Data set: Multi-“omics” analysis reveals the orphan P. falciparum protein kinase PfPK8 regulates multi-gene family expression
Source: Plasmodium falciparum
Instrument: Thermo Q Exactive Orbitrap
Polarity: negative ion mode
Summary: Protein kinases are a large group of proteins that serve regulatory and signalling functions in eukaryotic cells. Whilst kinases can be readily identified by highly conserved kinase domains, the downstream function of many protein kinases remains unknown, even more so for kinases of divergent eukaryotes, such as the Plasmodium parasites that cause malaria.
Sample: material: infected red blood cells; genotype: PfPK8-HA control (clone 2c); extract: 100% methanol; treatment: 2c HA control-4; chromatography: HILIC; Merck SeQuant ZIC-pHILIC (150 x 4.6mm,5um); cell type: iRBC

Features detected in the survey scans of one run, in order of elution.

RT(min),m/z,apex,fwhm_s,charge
12.68,134.895,1.8e5,44,-
12.68,379.008,1.6e5,9,-
12.68,422.214,1.1e5,14,-
12.68,207.979,1.0e5,11,-
12.68,228.123,9.4e4,44,-
12.68,237.062,9.4e4,11,-
12.68,209.976,9.0e4,11,-
12.68,491.308,8.5e4,16,-
12.68,939.644,7.5e4,10,-
12.68,218.067,7.2e4,20,-
12.68,281.127,6.3e4,11,-
12.68,136.892,6.2e4,11,-
12.68,356.219,5.8e4,8,-
12.68,174.828,4.8e4,15,-
12.70,145.051,1.9e5,54,-
12.70,136.863,1.7e5,45,-
12.70,170.833,1.4e5,37,-
12.70,208.935,1.1e5,24,-
12.70,503.301,1.0e5,45,-
12.70,114.990,1.0e5,35,-
12.70,96.980,9.7e4,12,-
12.70,241.217,8.9e4,89,-
12.70,169.834,8.8e4,4,-
12.70,98.961,8.8e4,10,-
12.70,468.308,4.9e4,11,-
12.70,167.837,4.6e4,12,-
12.71,96.963,3.0e5,16,-
12.71,96.977,2.5e5,11,-
12.71,231.062,1.1e5,43,-
12.71,218.052,9.0e4,32,-
12.71,168.836,8.5e4,37,-
12.71,158.082,8.4e4,71,-
12.71,381.005,5.7e4,8,-
12.71,267.129,4.5e4,7,-
12.73,188.057,9.1e4,35,-
12.73,436.230,7.2e4,11,-
12.73,406.232,5.1e4,6,-
12.73,224.057,4.7e4,8,-
12.75,112.997,1.9e5,10,-
12.75,326.065,1.8e5,14,1
